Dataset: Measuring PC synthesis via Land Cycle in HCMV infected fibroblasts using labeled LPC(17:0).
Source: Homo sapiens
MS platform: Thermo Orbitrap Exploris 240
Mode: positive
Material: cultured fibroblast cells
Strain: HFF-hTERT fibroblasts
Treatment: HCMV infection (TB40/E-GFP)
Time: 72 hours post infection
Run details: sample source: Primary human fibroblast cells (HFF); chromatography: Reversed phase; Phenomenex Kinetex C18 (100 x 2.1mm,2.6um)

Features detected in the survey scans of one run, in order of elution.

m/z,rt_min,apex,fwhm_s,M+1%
686.610,9.44,4.0e5,5,36
691.565,9.44,2.8e5,6,44
777.516,9.44,2.2e5,5,33
769.708,9.44,2.2e5,5,-
1037.836,9.44,2.1e5,5,61
880.715,9.44,1.8e5,14,-
1316.138,9.44,1.4e5,3,86
713.548,9.44,1.2e5,4,-
783.724,9.44,1.1e5,5,-
454.397,9.44,9.9e4,8,-
1187.997,9.44,9.1e4,4,77
660.489,9.44,8.0e4,12,-
814.714,9.44,7.7e4,4,-
212.201,9.44,7.6e4,9,-
285.279,9.44,7.5e4,5,-
875.658,9.44,7.3e4,8,-
669.614,9.45,5.8e5,4,-
830.699,9.45,4.1e5,14,-
922.726,9.45,3.7e5,25,62
783.534,9.45,3.3e5,4,45
705.516,9.45,3.1e5,5,45
684.614,9.45,3.1e5,9,-
656.618,9.45,2.8e5,5,-
846.696,9.45,2.4e5,11,57
854.699,9.45,2.1e5,14,-
484.384,9.45,1.5e5,4,-
477.466,9.45,1.4e5,3,-
725.684,9.45,1.3e5,5,-
845.503,9.45,1.3e5,4,-
832.704,9.45,1.1e5,5,-
405.210,9.45,8.3e4,11,-
225.196,9.45,8.2e4,13,-
467.262,9.45,8.0e4,7,-
1005.738,9.45,7.2e4,3,-
857.719,9.46,1.2e5,19,-
736.774,9.46,1.1e5,4,-
634.650,9.47,7.9e5,5,51
846.292,9.47,3.4e5,3,67
735.770,9.47,1.2e5,4,-
881.719,9.47,7.1e4,24,-
652.660,9.49,8.6e5,5,46
674.643,9.49,2.0e5,4,51
753.781,9.49,1.7e5,4,48
586.592,9.49,1.6e5,4,46
668.619,9.49,1.4e5,6,-
656.634,9.49,6.8e4,3,-
673.575,9.51,8.6e4,5,46
628.587,9.52,1.5e5,4,37
660.666,9.53,1.5e5,5,62
689.585,9.54,1.0e5,5,45
765.781,9.54,1.0e5,4,47
678.676,9.55,2.7e5,6,48
664.661,9.55,2.7e5,5,46
646.650,9.55,2.2e5,5,41
385.347,9.55,1.1e5,4,25
696.615,9.55,8.3e4,8,42
686.642,9.56,1.5e5,5,48
981.279,9.57,3.1e5,4,80
980.278,9.57,2.9e5,4,-
873.714,9.58,8.2e5,16,28
694.635,9.58,1.2e5,6,49
699.592,9.58,6.9e4,6,53
901.735,9.60,8.6e4,15,-
856.716,9.62,1.9e5,20,-
610.577,9.62,1.1e5,4,47
1058.836,9.62,8.3e4,5,67
768.708,9.63,2.9e5,5,47
741.680,9.63,1.2e5,8,28
509.457,9.63,1.1e5,7,33
703.585,9.64,4.1e5,6,50
858.694,9.69,2.4e5,6,57
948.741,9.69,1.4e5,21,-
880.677,9.69,9.7e4,6,55
886.725,9.74,1.3e5,18,54
949.745,9.75,1.0e5,17,-
779.797,9.77,2.1e5,4,57
771.782,9.77,7.0e4,4,53
678.676,9.78,5.0e5,4,52
660.665,9.78,3.8e5,4,49
700.658,9.78,2.9e5,4,44
920.311,9.82,1.6e5,4,-
921.312,9.82,1.5e5,4,79
636.666,9.82,7.2e4,4,41
912.740,9.85,1.4e5,14,71
1000.772,9.85,9.0e4,15,66
924.741,9.86,2.8e5,28,-
768.707,9.87,5.2e5,5,48
740.677,9.87,3.3e5,6,54
588.608,9.87,1.8e5,4,42
725.641,9.87,1.1e5,6,-
278.245,9.87,9.4e4,124,-
311.294,9.87,6.9e4,4,-
703.585,9.88,8.2e5,5,48
1055.298,9.88,2.8e5,4,105
1054.297,9.88,2.6e5,4,-
668.655,9.88,1.9e5,4,49
509.456,9.88,1.6e5,6,35
537.488,9.88,1.2e5,4,51
967.820,9.88,8.3e4,9,78
584.561,9.89,3.5e5,4,38
754.728,9.89,3.4e5,4,52
675.590,9.89,3.2e5,5,53
670.634,9.89,2.7e5,6,51
589.517,9.89,1.4e5,4,39
635.597,9.90,4.2e5,4,38
1390.974,9.91,2.7e5,9,-
1396.934,9.91,1.3e5,8,-
701.606,9.92,9.9e4,6,45
724.718,9.92,7.2e4,5,-
696.650,9.93,1.6e5,6,50
552.608,9.94,4.6e5,3,46
923.949,9.94,4.3e5,3,70
874.725,9.94,2.0e5,15,56
1395.930,9.94,1.5e5,10,-
950.757,9.94,1.4e5,23,58
489.443,9.94,1.1e5,4,51
662.681,9.94,9.4e4,4,46
685.616,9.94,9.3e4,15,-
538.592,9.94,9.2e4,3,-
680.692,9.94,8.9e4,4,55
780.744,9.94,7.2e4,9,-
1391.978,9.95,2.2e5,10,51
925.745,9.95,1.7e5,28,-
858.730,9.95,9.2e4,19,-
441.298,9.95,8.5e4,45,-
505.498,9.98,1.4e5,5,41
727.622,10.01,8.9e4,5,63
1421.946,10.01,7.4e4,12,78
748.528,10.01,6.9e4,6,-
722.666,10.03,1.9e5,5,59
1416.989,10.04,1.3e5,11,70
806.760,10.04,1.1e5,5,59
724.528,10.05,1.5e5,6,45
926.757,10.10,6.8e5,18,61
477.503,10.10,9.9e4,8,41
679.603,10.10,7.6e4,4,36
687.677,10.11,8.3e4,5,46
638.608,10.12,1.8e5,4,43
750.541,10.12,9.8e4,4,49
369.352,10.14,6.8e4,11,-
994.330,10.15,1.0e5,4,83
810.755,10.16,6.8e5,4,57
731.616,10.16,2.1e5,5,44
766.707,10.16,1.5e5,6,57
797.742,10.16,8.6e4,7,-
687.569,10.16,7.6e4,7,56
384.334,10.16,6.8e4,4,-
383.331,10.17,1.5e5,5,-
1392.990,10.17,1.2e5,11,99
632.539,10.17,7.7e4,4,53
604.603,10.17,7.0e4,4,-
1444.009,10.17,6.9e4,14,-
1128.315,10.18,2.3e5,4,106
1397.945,10.18,6.9e4,10,99
799.813,10.20,1.3e5,4,55
1443.005,10.21,8.5e4,13,-
630.619,10.24,4.2e5,4,40
952.773,10.24,1.2e5,20,76
1422.015,10.24,7.0e4,11,-
1423.961,10.26,2.9e5,11,94
1445.944,10.26,1.4e5,11,78
1401.980,10.26,1.2e5,10,100
1467.927,10.26,8.0e4,11,96
1419.006,10.27,6.1e5,11,81
731.616,10.34,4.0e5,4,53
796.739,10.34,3.4e5,5,51
782.760,10.34,2.7e5,4,58
698.666,10.34,2.4e5,5,44
768.708,10.34,2.4e5,4,50
663.630,10.34,1.9e5,4,45
702.543,10.34,1.7e5,5,34
753.672,10.34,7.3e4,4,-
1469.022,10.34,7.3e4,14,74
537.488,10.34,7.3e4,4,-
980.764,10.34,7.3e4,6,54
703.621,10.35,1.8e5,5,52
808.775,10.36,1.5e5,7,72
724.682,10.37,2.2e5,7,51
1445.021,10.37,2.2e5,14,87
612.593,10.37,2.0e5,5,47
1449.976,10.37,1.5e5,13,73
729.637,10.37,1.1e5,8,-
696.687,10.37,1.1e5,4,55
1471.956,10.37,8.5e4,11,-
425.174,10.37,7.7e4,141,-
730.640,10.40,6.9e4,6,-
1433.022,10.45,1.1e5,11,73
1069.349,10.45,8.2e4,4,73
580.639,10.46,4.9e5,4,35
1437.977,10.46,7.3e4,9,71
750.697,10.47,1.4e5,4,62
980.012,10.47,1.3e5,4,86
834.791,10.47,8.6e4,4,66
517.474,10.48,1.0e5,4,-
1202.334,10.49,2.3e5,4,117
795.629,10.53,1.1e5,5,57
655.566,10.53,1.0e5,5,-
738.660,10.53,8.4e4,7,-
1423.027,10.53,7.3e4,9,-
812.655,10.54,3.8e5,4,62
817.611,10.54,7.7e4,4,69
928.773,10.55,3.5e5,19,60
896.748,10.55,3.0e5,4,70
1421.019,10.55,2.0e5,10,-
1471.037,10.55,1.1e5,12,94
1469.943,10.55,7.3e4,4,39
1448.964,10.55,6.8e4,6,-
930.779,10.58,8.4e4,20,-
1447.037,10.59,5.2e5,11,86
954.788,10.59,2.9e5,18,61
1451.992,10.59,2.5e5,13,100
1422.024,10.59,1.4e5,11,-
1430.010,10.59,1.2e5,9,75
1473.974,10.59,1.2e5,15,80
764.677,10.59,8.5e4,7,65
1426.980,10.59,8.1e4,9,-
1495.959,10.59,7.1e4,14,75
488.337,10.59,6.8e4,5,-
827.844,10.60,8.1e4,4,51
666.640,10.61,9.1e4,4,60
565.567,10.63,6.8e4,8,-
632.634,10.66,1.3e5,4,50
660.570,10.67,2.3e5,4,40
744.664,10.67,1.3e5,4,50
665.525,10.67,7.9e4,4,47
533.529,10.69,9.6e4,5,-
550.556,10.70,1.4e5,5,40
555.511,10.70,8.1e4,3,-
1473.051,10.71,1.5e5,8,89
1478.006,10.71,9.3e4,13,81
702.543,10.72,8.0e4,4,-
1499.984,10.75,6.8e4,18,-
1276.353,10.78,2.2e5,4,120
726.697,10.78,1.9e5,5,37
810.791,10.78,1.4e5,5,67
731.653,10.78,9.0e4,4,63
838.786,10.79,5.6e5,6,55
759.648,10.79,1.5e5,6,54
754.692,10.80,7.4e5,6,52
796.739,10.81,7.3e4,14,73
824.770,10.83,2.6e5,4,57
740.676,10.84,2.6e5,5,46
836.807,10.86,7.2e4,6,-
752.713,10.87,9.8e4,6,49
451.487,10.91,1.7e5,4,42
465.503,10.91,1.5e5,4,37
778.729,10.91,6.8e4,6,48
1450.054,10.92,9.5e4,9,52
766.692,10.93,3.6e5,7,52
850.786,10.93,3.6e5,6,68
836.771,10.93,7.4e4,8,57
892.739,10.94,1.7e5,6,70
771.648,10.94,9.8e4,7,60
976.832,10.96,1.0e5,5,64
488.301,10.96,7.1e4,84,-
524.577,10.97,2.1e5,4,44
608.671,10.97,1.1e5,4,46
1480.023,10.97,9.2e4,11,80
507.550,10.98,4.5e5,4,42
529.532,10.98,2.5e5,4,41
876.802,11.02,4.3e5,8,-
1475.067,11.02,1.8e5,11,88
956.803,11.02,1.1e5,11,47
750.559,11.02,8.4e4,6,-
878.809,11.02,7.5e4,8,-
983.823,11.02,7.1e4,20,-
792.708,11.03,3.7e5,8,55
797.663,11.03,9.9e4,8,57
862.786,11.03,7.1e4,8,87
877.805,11.07,2.4e5,8,-
1350.372,11.07,1.9e5,4,118
535.545,11.07,7.6e4,5,47
982.819,11.11,1.2e5,23,-
780.708,11.16,1.7e5,8,65
864.802,11.16,1.4e5,8,69
903.821,11.16,1.1e5,13,-
503.356,11.16,8.0e4,59,-
818.724,11.17,2.2e5,10,59
578.587,11.20,7.1e4,5,37
902.817,11.22,1.9e5,14,-
965.839,11.22,1.7e5,2,38
936.802,11.22,1.3e5,3,74
921.765,11.22,9.9e4,4,-
888.802,11.22,9.0e4,10,-
899.709,11.23,3.2e5,6,63
569.367,11.23,9.3e4,112,-
610.410,11.23,7.4e4,121,-
787.677,11.25,7.9e4,4,49
591.511,11.25,7.8e4,4,-
866.817,11.28,2.3e5,6,63
806.724,11.28,1.8e5,8,52
852.801,11.29,8.8e5,4,64
922.765,11.29,5.7e5,4,76
907.729,11.29,3.7e5,4,88
773.663,11.29,2.5e5,5,56
838.786,11.29,2.1e5,6,62
936.777,11.29,1.6e5,4,82
810.755,11.29,1.5e5,6,65
844.739,11.29,1.5e5,18,-
890.817,11.29,1.5e5,8,65
901.647,11.29,1.3e5,4,45
929.836,11.29,9.4e4,8,-
824.770,11.29,9.3e4,5,44
811.678,11.29,6.8e4,5,-
845.742,11.32,1.0e5,18,-
1424.390,11.33,1.2e5,5,132
617.527,11.35,2.3e5,4,42
720.666,11.35,8.6e4,5,53
369.352,11.36,2.1e5,6,35
696.666,11.36,1.0e5,5,53
799.679,11.39,4.9e5,6,54
864.802,11.39,3.1e5,5,61
836.770,11.39,1.5e5,5,64
850.786,11.39,8.6e4,4,46
521.367,11.39,8.6e4,71,-
832.740,11.39,7.3e4,10,67
868.739,11.41,1.3e5,4,56
413.266,11.43,5.5e5,247,-
363.157,11.43,9.5e4,84,-
954.848,11.44,4.5e5,16,-
479.519,11.44,8.8e4,5,51
493.534,11.44,7.8e4,5,-
870.754,11.45,6.9e5,11,60
875.710,11.45,2.2e5,9,62
955.852,11.48,2.9e5,16,-
825.694,11.52,4.9e5,8,55
928.832,11.52,1.1e5,6,-
841.668,11.52,6.8e4,7,52
938.817,11.53,6.0e5,4,58
782.723,11.53,5.4e5,5,48
890.817,11.53,5.0e5,6,64
866.817,11.53,3.8e5,4,53
923.781,11.53,3.6e5,4,58
978.848,11.53,3.3e5,7,-
952.833,11.53,2.8e5,3,71
862.786,11.53,2.3e5,6,55
917.699,11.53,1.9e5,6,65
414.270,11.53,1.7e5,173,-
876.801,11.53,1.2e5,8,72
852.801,11.53,1.0e5,6,52
964.834,11.53,7.6e4,8,-
787.679,11.54,8.3e4,6,-
722.703,11.55,2.2e5,4,37
772.697,11.57,7.1e5,5,62
688.603,11.57,5.9e5,5,58
693.558,11.57,4.4e5,5,49
758.681,11.57,1.3e5,4,67
730.650,11.57,8.4e4,5,66
563.576,11.57,7.1e4,5,-
916.832,11.58,2.1e5,9,61
924.838,11.58,8.3e4,7,-
931.852,11.59,5.4e5,8,-
1498.409,11.59,1.1e5,3,138
1004.864,11.59,1.0e5,8,-
808.739,11.60,5.7e5,6,51
851.710,11.60,3.1e5,9,60
813.694,11.61,1.5e5,7,66
920.770,11.61,1.2e5,9,78
1132.864,11.61,6.9e4,7,-
930.848,11.62,8.0e5,9,-
892.833,11.62,4.2e5,7,65
631.542,11.62,7.0e4,6,56
888.802,11.64,9.9e4,11,-
724.528,11.64,8.5e4,9,51
643.542,11.65,3.6e5,4,52
722.681,11.65,2.9e5,4,54
664.603,11.66,4.5e5,5,49
748.697,11.66,3.7e5,7,61
638.587,11.66,1.0e5,4,47
502.293,11.66,7.8e4,11,-
669.558,11.67,3.6e5,5,56
734.681,11.67,7.9e4,6,-
839.710,11.70,1.4e5,9,62
918.848,11.71,4.1e5,7,62
606.618,11.71,1.2e5,5,49
589.592,11.72,7.3e4,4,-
908.771,11.72,6.8e4,4,-
877.725,11.73,9.2e5,8,68
834.755,11.73,5.9e5,8,53
942.848,11.73,5.6e5,6,71
866.817,11.73,5.3e5,4,48
914.817,11.73,3.0e5,7,68
838.786,11.73,2.5e5,6,63
928.833,11.73,1.8e5,5,-
852.801,11.73,1.1e5,4,51
801.694,11.74,5.5e5,4,56
893.700,11.74,1.0e5,9,82
635.516,11.76,8.5e4,6,-
1216.095,11.77,5.3e5,4,109
656.634,11.77,1.3e5,4,-
614.587,11.78,4.0e5,4,48
1211.139,11.78,3.1e5,3,102
770.680,11.78,2.1e5,5,65
684.665,11.78,2.1e5,5,61
1813.650,11.78,1.4e5,3,74
697.592,11.78,1.2e5,3,-
657.637,11.78,1.1e5,3,-
1195.116,11.78,1.1e5,3,-
1311.172,11.78,8.7e4,3,-
728.634,11.78,7.3e4,3,-
